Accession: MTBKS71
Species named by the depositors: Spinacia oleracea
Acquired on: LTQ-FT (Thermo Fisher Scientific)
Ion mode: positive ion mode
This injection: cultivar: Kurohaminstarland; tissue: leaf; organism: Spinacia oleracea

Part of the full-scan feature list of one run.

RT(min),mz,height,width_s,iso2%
41.26,1132.743,2.4e4,149,-
41.26,712.387,1.0e4,12,-
41.26,261.221,7.6e3,12,-
41.30,585.376,2.6e4,14,-
41.30,236.184,2.4e4,14,-
41.30,171.777,2.4e4,10,-
41.30,1067.573,1.9e4,18,-
41.30,599.392,1.8e4,14,-
41.30,257.664,1.3e4,12,-
41.30,425.260,1.3e4,6,-
41.30,394.883,1.2e4,10,-
41.30,1300.920,8.4e3,16,-
41.33,691.052,3.0e4,12,-
41.33,864.434,3.0e4,16,-
41.33,614.271,2.9e4,8,-
41.33,1051.622,2.6e4,12,-
41.33,514.817,2.6e4,8,-
41.33,552.846,2.5e4,8,-
41.33,789.771,2.2e4,12,-
41.33,394.891,1.9e4,10,-
41.33,537.305,1.8e4,18,-
41.33,502.588,1.8e4,10,-
41.33,921.387,1.7e4,26,-
41.33,425.267,1.6e4,18,-
41.33,460.706,1.5e4,14,-
41.33,368.566,1.3e4,26,-
41.33,546.365,1.3e4,12,-
41.33,1324.735,1.1e4,10,-
41.33,381.036,1.1e4,52,-
41.33,345.531,7.9e3,22,-
41.36,614.287,2.3e4,16,-
41.36,1257.806,2.1e4,16,38
41.36,1068.577,2.0e4,18,-
41.36,552.861,1.9e4,10,-
41.36,890.356,1.9e4,14,91
41.36,1382.073,1.7e4,70,-
41.36,394.897,8.2e3,12,-
41.40,553.279,1.9e4,18,-
41.40,614.297,1.5e4,10,-
41.40,460.720,1.2e4,10,-
41.53,552.840,8.2e3,10,-
41.56,614.265,9.9e3,11,-
41.65,541.282,2.2e4,26,-
41.65,236.184,2.1e4,9,-
41.65,691.071,1.6e4,12,-
41.65,381.036,9.8e3,12,-
41.65,394.902,9.5e3,11,-
41.65,502.601,9.0e3,25,-
41.68,552.877,9.2e3,14,-
41.68,425.287,8.7e3,9,-
41.68,502.615,8.0e3,16,-
41.71,394.905,8.9e3,16,-
41.74,583.401,2.2e4,12,-
41.74,1105.710,1.0e4,12,-
41.77,291.707,1.6e4,9,-
41.80,599.411,1.8e4,14,-
41.80,691.082,1.8e4,16,-
41.80,614.297,1.7e4,14,-
41.80,789.805,1.5e4,16,-
41.80,552.870,1.5e4,14,-
41.80,921.434,1.0e4,12,-
41.82,394.912,1.2e4,18,-
41.82,425.289,1.2e4,12,-
41.89,308.001,1.7e4,27,-
41.89,691.059,1.6e4,29,-
41.89,1105.669,9.2e3,17,-
41.89,394.892,8.5e3,11,-
41.89,460.709,7.8e3,15,-
41.92,236.184,2.1e4,18,-
41.92,519.354,1.1e4,11,-
41.92,460.699,8.2e3,16,-
41.92,552.837,8.0e3,15,-
41.92,425.263,7.6e3,18,-
42.01,691.037,1.5e4,13,-
42.01,614.261,1.4e4,18,-
42.01,789.755,1.2e4,22,-
42.01,1105.632,7.6e3,6,-
42.04,213.149,9.1e3,7,-
42.07,350.117,2.3e4,55,-
42.07,762.494,1.9e4,62,-
42.07,381.036,9.4e3,31,-
42.07,460.721,8.0e3,18,-
42.10,502.605,7.8e3,13,-
42.13,614.286,1.6e4,20,-
42.13,691.068,1.5e4,17,-
42.13,1382.091,8.9e3,24,-
42.19,812.417,9.1e3,22,-
42.19,502.591,9.0e3,42,-
42.19,1105.686,8.8e3,24,-
42.22,394.900,1.1e4,15,-
42.22,425.276,1.0e4,15,-
42.22,460.714,9.0e3,20,-
42.28,236.184,1.9e4,11,-
42.28,691.049,1.6e4,24,-
42.28,763.497,1.0e4,46,-
42.31,541.282,2.4e4,57,-
42.31,309.998,1.8e4,84,-
42.31,504.309,1.2e4,11,-
42.31,551.855,1.2e4,79,-
42.38,614.273,1.5e4,7,-
42.38,552.848,1.3e4,39,-
42.38,921.395,9.5e3,15,-
42.38,381.036,8.2e3,11,-
42.41,761.518,1.2e4,77,-
42.44,551.353,1.9e4,73,-
42.47,834.542,1.5e4,73,-
42.50,236.184,2.3e4,29,-
42.53,921.359,7.6e3,17,-
42.56,381.036,9.5e3,40,-
42.63,614.260,1.5e4,22,-
42.63,789.751,1.3e4,31,-
42.63,812.421,9.3e3,61,-
42.63,368.559,7.9e3,20,-
42.69,350.117,2.0e4,22,-
42.69,394.892,8.4e3,16,-
42.69,425.268,7.9e3,13,-
42.72,789.766,1.1e4,40,-
42.72,921.387,9.0e3,13,-
42.72,1105.652,8.2e3,25,-
42.75,1037.062,1.4e4,14,-
42.75,1270.803,1.3e4,16,38
42.75,394.879,8.0e3,35,-
42.78,1196.776,3.2e4,14,29
42.78,151.433,2.6e4,9,-
42.78,227.149,1.3e4,11,-
42.78,691.025,1.3e4,16,-
42.78,614.245,1.2e4,11,-
42.78,1360.871,1.1e4,9,-
42.81,691.035,1.9e4,9,-
42.81,308.001,1.9e4,36,-
42.81,614.254,1.7e4,24,-
42.81,552.833,1.5e4,24,-
42.81,394.884,1.3e4,24,-
42.81,1239.891,1.2e4,16,37
42.81,425.260,1.2e4,27,-
42.81,460.696,1.1e4,9,-
42.81,502.577,1.1e4,24,-
42.81,541.616,8.5e3,93,-
42.84,1062.570,1.0e4,16,-
42.86,552.846,1.0e4,9,-
42.89,789.782,1.2e4,20,-
42.89,425.273,8.0e3,33,-
42.93,502.595,8.7e3,18,-
42.99,614.311,1.2e4,9,-
42.99,1382.150,8.6e3,9,-
43.05,614.282,1.4e4,27,-
43.05,614.303,9.0e3,9,-
43.05,691.085,8.9e3,13,-
43.05,541.616,8.5e3,38,-
43.05,552.873,7.8e3,9,-
43.08,691.076,1.1e4,18,-
43.08,260.170,1.0e4,7,-
43.08,394.904,8.6e3,17,-
43.08,460.720,8.4e3,17,-
43.08,425.280,8.1e3,13,-
43.11,614.290,1.1e4,20,-
43.11,1105.674,9.6e3,44,-
43.11,460.713,8.5e3,24,-
43.11,1104.709,8.0e3,90,-
43.14,236.184,2.2e4,24,-
43.14,520.329,1.9e4,16,-
43.14,480.309,1.4e4,20,-
43.14,309.998,1.3e4,7,-
43.14,1262.822,1.2e4,18,33
43.14,394.896,1.0e4,50,-
43.14,173.450,8.3e3,9,-
43.17,811.921,2.2e4,12,-
43.17,350.117,2.1e4,38,-
43.17,1128.619,2.0e4,16,24
43.17,691.040,1.6e4,11,-
43.17,614.260,1.4e4,9,-
43.17,1039.677,1.3e4,12,-
43.17,552.837,1.3e4,11,-
43.17,260.170,1.3e4,9,-
43.23,614.273,1.7e4,27,-
43.23,789.773,1.4e4,18,-
43.23,552.850,1.4e4,37,-
43.26,614.245,9.1e3,12,-
43.26,552.824,7.7e3,14,-
43.29,381.036,9.2e3,33,-
43.32,541.282,2.4e4,68,-
43.32,691.071,1.3e4,11,-
43.32,789.791,9.7e3,11,-
43.38,236.184,2.3e4,26,-
43.38,502.590,9.4e3,33,-
43.38,460.708,9.3e3,18,-
43.38,425.270,9.1e3,25,-
43.38,394.890,7.9e3,7,-
43.47,788.609,2.3e4,487,-
43.47,614.297,1.3e4,15,-
43.47,691.084,1.3e4,17,-
43.47,552.868,1.1e4,13,-
43.47,502.607,8.3e3,9,-
43.47,394.907,7.9e3,15,-
43.50,308.001,1.8e4,19,-
43.50,691.063,1.4e4,19,-
43.50,572.477,8.5e3,30,-
43.54,309.998,1.5e4,11,-
43.54,394.898,7.9e3,22,-
43.57,551.353,1.4e4,228,-
